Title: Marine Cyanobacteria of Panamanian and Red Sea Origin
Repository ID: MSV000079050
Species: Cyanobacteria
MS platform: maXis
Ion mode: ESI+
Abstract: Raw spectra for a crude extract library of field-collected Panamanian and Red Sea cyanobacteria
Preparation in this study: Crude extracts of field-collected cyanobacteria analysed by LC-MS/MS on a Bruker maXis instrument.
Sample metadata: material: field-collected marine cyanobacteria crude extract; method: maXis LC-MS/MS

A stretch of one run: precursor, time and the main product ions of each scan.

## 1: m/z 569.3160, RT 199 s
569.3113 100
273.8386 9
295.1015 8
395.9264 8
265.1090 8
339.1470 5

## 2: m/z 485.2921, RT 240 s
485.2903 100
412.2870 72
466.3120 47
413.2790 46
430.2955 46
448.3095 45
337.2543 45
158.0811 37
145.0972 25
467.3214 25

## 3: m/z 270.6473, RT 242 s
262.1376 100
253.1362 93
203.1026 43
135.1243 40
179.0833 40
266.8475 37
121.1053 37
133.1013 36
189.1673 36
222.1434 34

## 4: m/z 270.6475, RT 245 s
262.1415 100
253.1375 96
244.1263 70
113.9860 43
135.0710 39
228.2118 33
183.1002 32
255.0859 31
255.1583 30
121.0613 29

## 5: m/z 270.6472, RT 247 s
262.1432 100
244.1297 73
253.1367 40
113.9839 30
177.1693 27
216.1024 26
177.1055 25
172.0945 24
221.1232 24
223.1120 23

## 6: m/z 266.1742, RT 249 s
219.1743 100
266.1732 69
220.1812 22
204.1450 13
203.1407 11
264.1632 11
246.1290 9
264.1251 9
120.0882 8
205.1291 8

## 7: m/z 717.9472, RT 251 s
504.2621 100
412.2819 58
466.3126 42
717.9398 38
430.2925 25
505.2636 23
337.2515 21
413.2878 18
448.3037 14
488.2948 12

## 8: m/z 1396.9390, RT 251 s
466.3157 100
931.6211 65
430.2933 54
448.3031 52
932.6243 45
412.2835 32
467.3188 30
933.6304 21
431.2975 21
449.3075 17

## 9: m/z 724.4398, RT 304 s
437.1945 100
438.1969 21
439.1946 15
517.7135 10
721.4556 8
631.3086 7
303.1234 6
413.0307 5

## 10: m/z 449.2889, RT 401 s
449.2874 100
419.1815 11
359.2432 10
127.0373 10
162.0572 7
381.7498 7
366.1451 6
433.3214 6
337.1590 6
383.1707 5

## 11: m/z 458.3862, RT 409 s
458.3838 100
395.1709 8
435.2591 7
159.0660 7
225.1369 7
415.4054 4

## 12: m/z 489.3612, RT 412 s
471.3351 100
359.2060 69
401.1655 38
442.1990 36
472.3410 34
360.2095 31
383.1539 31
350.9167 29
419.1782 29
471.1860 29

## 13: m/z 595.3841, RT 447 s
595.3830 100
405.1208 6
320.2520 5
301.1404 5
295.1451 5
509.2657 4
319.2286 4
156.0818 4
593.4294 4

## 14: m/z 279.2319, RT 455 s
149.0230 100
150.0263 20
121.0273 10
205.0821 9
63.8994 9
135.0434 8
277.1430 8
180.1442 8
137.1361 8
210.1118 8

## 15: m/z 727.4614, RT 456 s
727.4595 100
269.1429 8
641.3473 6
575.3262 6

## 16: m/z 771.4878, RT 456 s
771.4916 100
195.0968 7
652.8516 7
301.1444 5

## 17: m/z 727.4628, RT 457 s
727.4613 100
660.8699 5
723.5047 5
375.2467 5

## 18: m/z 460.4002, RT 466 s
460.3974 100
441.3209 39
315.1826 31
337.1567 22
316.1870 18
349.6583 15
415.1781 14
457.2403 14
337.2270 14
133.0874 12

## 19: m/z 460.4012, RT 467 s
460.3971 100
315.1761 57
156.0739 34
291.2236 25
458.3472 24
441.3219 23
297.0038 20
147.0861 19
377.1930 19
186.0910 17

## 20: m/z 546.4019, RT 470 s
529.3740 100
546.3987 71
530.3749 54
133.0870 40
403.2307 38
147.0800 32
121.0642 30
247.2066 28
232.1315 21
291.2352 19

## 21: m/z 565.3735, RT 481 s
293.1719 100
294.1804 20
565.3743 13
295.1797 8
563.3451 6
562.3975 5
295.1546 4
293.1339 3
227.1356 3

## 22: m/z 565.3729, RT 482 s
293.1714 100
294.1765 33
565.3680 18
295.1843 13
562.4095 9
563.3634 6
525.1791 6
562.9433 6
255.0860 6
84.8932 5

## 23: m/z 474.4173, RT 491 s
474.4132 100
455.3307 6
162.1129 6
405.1523 6
269.1413 6
177.1176 5
103.0425 5
369.9060 5
236.9960 4
414.0102 4

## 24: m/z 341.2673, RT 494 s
341.2661 100
106.0855 11
283.2601 10
232.1830 8
298.1740 8
121.0659 7
261.2278 7
240.2318 6
133.0666 6
178.1303 5

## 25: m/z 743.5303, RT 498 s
743.5269 100
740.6333 4
236.1494 4
428.7607 3
221.1499 3
405.3084 3
496.6808 3
167.0909 3
522.8982 3
741.6161 3

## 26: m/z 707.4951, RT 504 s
707.4888 100
705.5444 12
703.5267 10
376.2520 9
221.1322 8
449.5226 8
705.4390 7
317.1074 7
341.1900 6
301.1519 6

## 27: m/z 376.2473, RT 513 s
376.2472 100
374.2440 24
195.1181 8
143.0836 7
136.1092 7
309.1736 7
275.1963 6
310.1737 6
109.1019 5
337.1956 5

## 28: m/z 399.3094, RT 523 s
399.3080 100
397.2416 10
302.2076 9
221.1295 7
298.1640 6
123.1154 5
303.2057 4

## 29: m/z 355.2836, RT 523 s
355.2825 100
353.2098 12
105.0693 8
353.3350 8
318.6915 8
130.0816 7
317.2162 7
183.0990 7
353.1501 5

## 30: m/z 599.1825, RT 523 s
597.1866 100
599.1777 61
569.1880 33
553.2860 23
469.1163 18
497.1624 16
597.2637 16
484.1391 16
571.1882 16
495.1471 16

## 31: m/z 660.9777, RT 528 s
660.9775 100
658.9805 37
134.9769 11
227.0608 10
263.0388 10
352.0546 10
424.0079 10
266.0632 10
388.0328 9
426.0075 9

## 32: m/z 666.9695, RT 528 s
664.9704 100
666.9676 44
663.9714 21
662.9713 17
595.1647 12
154.0741 9
317.0535 7
242.0657 7
522.1357 7
665.3741 7

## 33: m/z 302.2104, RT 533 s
302.2073 100
121.1010 9
285.2243 8
107.0878 7
181.1297 7
149.1304 6
161.1319 6
139.1113 5
123.1173 5
109.1030 5

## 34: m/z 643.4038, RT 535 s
341.1792 100
342.1832 35
370.0212 9
343.1809 9
363.2922 9
465.1106 8
193.1102 8
329.8361 8
490.2843 8
369.2503 7

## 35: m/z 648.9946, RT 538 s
646.9984 100
648.9936 67
611.0182 19
615.0131 17
613.0080 16
630.9724 13
609.0169 12
645.9949 12
595.0087 11
264.0183 10

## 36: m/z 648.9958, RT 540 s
646.9973 100
648.9883 81
611.0229 22
613.0149 19
390.0469 18
593.0034 17
612.0281 17
557.0308 15
193.1050 14
301.0296 14

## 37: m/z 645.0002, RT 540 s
644.9961 100
613.0178 24
609.0220 21
575.0217 20
557.0364 20
593.0143 20
265.0573 19
264.0198 18
519.0693 17
426.0330 16

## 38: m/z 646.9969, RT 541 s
646.9977 100
644.9990 42
129.0692 14
229.0746 14
428.0231 13
615.0182 10
593.0104 10
611.0253 10
595.0151 9
557.0254 9

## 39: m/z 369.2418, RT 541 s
309.2171 100
310.2222 27
161.1310 20
369.2411 14
355.0682 13
321.1508 12
159.1162 12
215.1740 12
356.0705 12
287.2350 11

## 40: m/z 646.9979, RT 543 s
646.9970 100
644.9991 62
611.0217 19
613.0162 16
400.0240 11
595.0129 10
391.0445 9
392.0511 9
575.0416 9
317.1779 8

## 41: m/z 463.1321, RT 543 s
223.0633 100
299.0623 95
225.0439 86
297.0831 58
281.0506 50
207.0322 43
355.0690 23
224.0661 22
226.0444 19
282.0503 19

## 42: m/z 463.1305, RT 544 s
299.0610 100
223.0649 91
225.0432 85
281.0511 55
207.0304 42
300.0607 37
297.0839 33
355.0699 27
371.1003 26
285.0116 25

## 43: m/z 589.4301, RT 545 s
589.4317 100
393.2170 11
123.1185 9
296.2921 8
277.1930 8
185.1300 8
484.1696 8
586.4433 8
278.2771 7
586.4972 7

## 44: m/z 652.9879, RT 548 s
650.9908 100
652.9903 46
649.9957 33
615.0187 16
617.0078 13
648.9955 12
613.0206 10
597.0032 8
487.4759 7
578.0368 7

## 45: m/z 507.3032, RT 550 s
507.3015 100
237.2233 77
255.2310 32
195.0004 25
473.4356 23
491.4380 19
97.0275 14
219.2094 14
149.1321 14
235.2023 14

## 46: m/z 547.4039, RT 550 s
545.3991 100
311.1890 33
293.1801 24
329.1982 21
533.2802 14
312.1913 12
547.4099 11
294.1760 7
522.2447 7
181.0745 7

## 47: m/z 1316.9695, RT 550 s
670.9768 100
668.9791 80
672.9741 46
633.0031 39
634.9997 35
666.9828 33
631.0068 30
669.9802 25
597.0220 24
671.9785 24

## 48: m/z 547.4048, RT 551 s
311.1888 100
545.4005 79
547.4070 40
329.1969 38
293.1791 26
312.1929 13
330.2028 13
294.1909 13
161.1397 12
331.2101 9

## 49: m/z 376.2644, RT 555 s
376.2632 100
173.1327 37
311.1908 19
185.1321 15
159.1164 12
143.0863 10
186.1378 8
293.1759 8
278.2428 7
105.0714 6

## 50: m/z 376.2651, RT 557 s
376.2647 100
173.1328 99
185.1321 38
131.0865 17
174.1361 14
159.1180 9
143.0860 6
171.1128 6
199.1460 6
186.1333 5

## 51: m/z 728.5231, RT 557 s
398.2434 100
353.2664 63
399.2510 28
354.2688 22
726.6270 15
396.2258 12
416.2643 10
351.2474 10
638.9022 7
647.4996 5

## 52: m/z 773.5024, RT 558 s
398.2458 100
399.2488 27
416.2571 11
773.4980 10
517.3337 7
400.2507 6
519.2595 6
417.2593 6
247.8988 5
524.6832 5

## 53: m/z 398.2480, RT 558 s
398.2465 100
311.1876 7
166.0839 3
396.2256 3
329.2014 2
331.2170 2
237.1630 2
380.3408 2
175.1107 2
363.8380 2

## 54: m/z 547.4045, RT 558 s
311.1893 100
329.2001 41
293.1797 37
547.4026 23
312.1915 17
521.2571 14
533.2784 11
294.1870 11
545.4036 9
330.2048 9

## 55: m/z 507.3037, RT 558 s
237.2219 100
255.2319 52
219.2111 32
473.4315 25
491.4478 20
507.3011 19
135.1169 12
238.2224 11
153.1264 8
139.1105 7

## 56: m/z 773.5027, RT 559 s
398.2451 100
399.2503 43
416.2535 22
773.4957 14
417.2553 7
378.3373 5
771.6346 5
400.2542 4
644.3523 4
75.9228 4

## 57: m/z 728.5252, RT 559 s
353.2657 100
398.2455 70
399.2475 24
351.2497 22
354.2682 20
355.2795 9
416.2613 8
396.2306 6
355.2265 6
417.2544 5

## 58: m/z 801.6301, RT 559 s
547.4010 100
311.1891 91
293.1768 55
548.4078 46
329.1987 33
294.1890 17
549.4081 14
330.2018 12
427.2494 10
431.3551 9

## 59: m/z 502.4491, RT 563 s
502.4460 100
376.2763 9
500.3912 7
499.3275 7
103.0425 6
358.2301 6
415.4410 6
500.3188 5

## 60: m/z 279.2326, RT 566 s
265.2542 100
149.1326 50
263.2416 39
139.9851 32
195.1728 30
196.0813 29
197.1354 28
185.1026 27
254.1163 25
142.9942 23

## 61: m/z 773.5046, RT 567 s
398.2456 100
399.2477 41
773.4991 13
416.2555 12
417.2613 5
400.2525 4

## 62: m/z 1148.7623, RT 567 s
398.2451 100
773.4981 48
774.5025 33
399.2494 25
416.2564 9
775.5029 7
417.2556 5
400.2527 4

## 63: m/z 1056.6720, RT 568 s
681.4099 100
682.4108 48
398.2434 13
683.4194 12
400.2437 7
399.2519 7
304.2631 7
528.3071 7
1056.6700 6
684.4371 5

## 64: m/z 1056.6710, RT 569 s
681.4092 100
682.4160 57
398.2446 21
202.1454 9
394.3220 9
527.3091 9
664.6160 9
681.5343 8
240.1502 8
683.4196 8

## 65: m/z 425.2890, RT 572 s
425.2872 100
423.2665 6
156.0901 5
214.1525 5
341.9180 4
215.2162 4
171.1177 4
400.4108 4
109.1008 4
422.2592 3

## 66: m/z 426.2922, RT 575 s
426.2905 100
397.2256 28
301.1418 28
424.2816 26
424.3788 23
126.0530 23
423.9114 22
149.0259 22
423.2647 20
166.0860 16

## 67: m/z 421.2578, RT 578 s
421.2555 100
153.0550 15
171.1373 10
125.0579 5
309.1360 4
227.1263 3
172.1417 3
127.0350 3
171.0650 2
361.2337 2

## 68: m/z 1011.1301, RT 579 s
681.4111 100
682.4122 38
681.9135 36
683.4133 8
682.9175 8
684.4196 4
659.4272 3

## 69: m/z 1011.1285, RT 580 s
681.4129 100
682.4153 50
681.9150 24
683.4119 11
682.9116 5
528.3062 4
681.2706 4
661.4397 4
581.3979 4
681.4992 4

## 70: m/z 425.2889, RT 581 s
425.2886 100
422.2603 11
423.2633 9
312.1048 5
378.6563 5
168.2012 5
224.0972 4
241.1637 4
411.3556 3

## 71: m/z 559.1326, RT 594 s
559.1312 100
225.0463 11
372.1001 10
357.0683 9
224.0652 9
286.0066 9
557.3707 8
223.0637 8
373.0997 8
436.7753 6

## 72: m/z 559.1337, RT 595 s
559.1313 100
373.0992 7
299.0919 7
268.9969 6
225.0635 5
229.8586 4
209.0251 4
371.1028 4
177.1088 4
222.0917 4

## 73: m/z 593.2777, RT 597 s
593.2761 100
533.2564 44
534.2596 24
339.2919 23
313.2740 20
577.5186 18
590.3658 17
460.2207 14
591.2573 14
505.2249 11

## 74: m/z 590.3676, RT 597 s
533.2568 100
590.3661 52
534.2587 35
460.2293 24
588.5010 24
234.1474 22
447.2196 22
461.2324 21
505.2278 17
339.2990 16

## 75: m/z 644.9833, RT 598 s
644.9800 100
642.9858 42
609.0032 13
544.0075 13
499.9774 12
426.0269 11
580.9891 10
390.0505 9
152.0199 9
501.9702 9

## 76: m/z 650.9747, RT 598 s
648.9740 100
650.9723 29
647.9826 17
503.9750 12
611.9967 12
267.0512 11
430.0119 9
583.9941 8
435.0790 8
469.0732 8

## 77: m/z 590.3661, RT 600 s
533.2543 100
534.2562 33
461.2336 19
460.2250 18
590.3680 12
447.2151 12
505.2209 9
492.2518 8
565.2761 8
587.4131 6

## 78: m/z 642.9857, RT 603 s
642.9841 100
426.0276 21
463.9970 17
609.0019 16
499.9740 15
543.0149 14
607.0060 12
390.0471 12
265.0545 11
541.0209 10

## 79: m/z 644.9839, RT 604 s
644.9813 100
642.9826 49
426.0236 22
390.0470 17
463.9998 13
609.0056 13
435.0867 12
462.0005 10
499.9767 9
428.0212 9

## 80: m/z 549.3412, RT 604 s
549.3391 100
371.0981 36
223.0643 17
355.0667 16
299.0570 15
533.2852 14
258.1469 13
281.0500 13
437.2107 12
489.3223 11

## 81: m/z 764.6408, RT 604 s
764.6374 100
760.6041 46
500.3929 39
761.6134 33
762.6128 25
674.5386 24
501.3975 24
673.5294 23
482.3867 21
236.1502 20

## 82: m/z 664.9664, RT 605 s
630.9894 100
485.0816 71
628.9860 57
523.0578 47
632.9776 39
521.0575 39
285.0675 36
595.0118 29
629.9913 29
664.9645 25

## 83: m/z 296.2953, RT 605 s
257.2472 100
296.2949 41
239.2389 22
275.2562 14
258.2513 8
261.0221 4
111.1180 4
103.0755 4

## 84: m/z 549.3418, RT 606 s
549.3391 100
371.0988 27
355.0696 13
225.0412 10
223.0644 9
285.0086 9
533.2725 8
377.1924 7
534.2794 7
281.0503 7

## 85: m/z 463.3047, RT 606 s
463.3016 100
427.3574 13
461.3553 9
445.3687 8
446.3681 7
381.3480 7
119.0875 7
409.3384 6
185.0971 6
269.2263 6

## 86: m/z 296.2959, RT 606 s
257.2475 100
296.2950 63
239.2357 27
275.2579 23
258.2508 19
123.1123 4
187.1725 4
137.1321 3
240.2367 3
237.2160 3

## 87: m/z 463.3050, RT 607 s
463.3036 100
445.3671 25
427.3521 19
446.3708 6
461.3718 6
409.3510 5
428.3563 5
161.1369 5
207.0297 5
275.2700 5

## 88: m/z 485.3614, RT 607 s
485.3588 100
261.0325 12
482.4248 12
243.0286 9
89.0700 9
214.1145 8
312.2269 8
482.7822 8
109.0695 8
146.1025 8

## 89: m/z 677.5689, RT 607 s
677.5675 100
674.4305 11
675.4143 11
400.2791 10
472.4931 10
675.4588 10
301.2113 9
591.4153 9
137.1382 8
674.5745 8

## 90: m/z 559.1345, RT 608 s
559.1321 100
373.0979 5
223.0631 4
357.0663 3
301.0593 3
287.0083 3
371.0997 3
227.0391 3
225.0477 3
226.0418 2

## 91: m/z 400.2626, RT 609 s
400.2615 100
398.3401 6
398.3043 5
361.2534 5
49.0123 5
172.9919 4
398.4048 4
351.1861 4
333.1721 4
159.1127 3

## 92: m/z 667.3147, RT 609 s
667.3127 100
649.3011 40
635.2819 29
650.3011 22
636.2862 20
665.4587 13
485.0829 12
648.3074 12
474.2251 12
575.2587 12

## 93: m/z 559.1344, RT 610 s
559.1324 100
373.0992 7
223.0628 7
301.2113 6
357.0661 4
374.1039 4
301.0594 3
371.1012 3
372.1007 3
225.0522 2

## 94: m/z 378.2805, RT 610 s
378.2791 100
175.1489 27
133.1010 9
187.1473 8
257.2314 7
173.1331 6
176.1535 6
218.1526 5
146.1033 5
295.1924 5

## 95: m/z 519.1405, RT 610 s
516.3289 100
517.3341 58
281.0508 57
299.0611 49
300.0617 27
415.0343 20
149.0445 19
301.0619 15
282.0562 13
416.0393 12

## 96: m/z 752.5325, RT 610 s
176.0543 100
752.5289 23
140.0338 15
313.2714 13
158.0444 10
497.3040 9
339.2852 8
734.5170 6
559.4690 6
112.0383 6

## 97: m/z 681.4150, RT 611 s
681.4133 100
678.5697 19
677.5701 16
401.3115 9
621.3785 9
603.3790 7
679.5814 7
236.1471 6
527.3170 6
319.2600 5

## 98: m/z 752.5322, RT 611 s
176.0550 100
752.5278 29
158.0443 25
177.0569 19
497.3131 16
749.6275 11
379.3064 9
381.3141 9
750.5594 9
140.0365 8

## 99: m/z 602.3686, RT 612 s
602.3685 100
246.1477 22
600.4185 19
201.1286 18
274.1449 17
533.2493 17
292.1584 16
509.3448 11
161.0968 11
175.1415 10

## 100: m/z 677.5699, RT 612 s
677.5696 100
603.3776 17
408.2429 12
504.5267 11
122.0989 10
589.3461 9
472.4934 9
674.3784 8
675.5539 8
469.4179 7
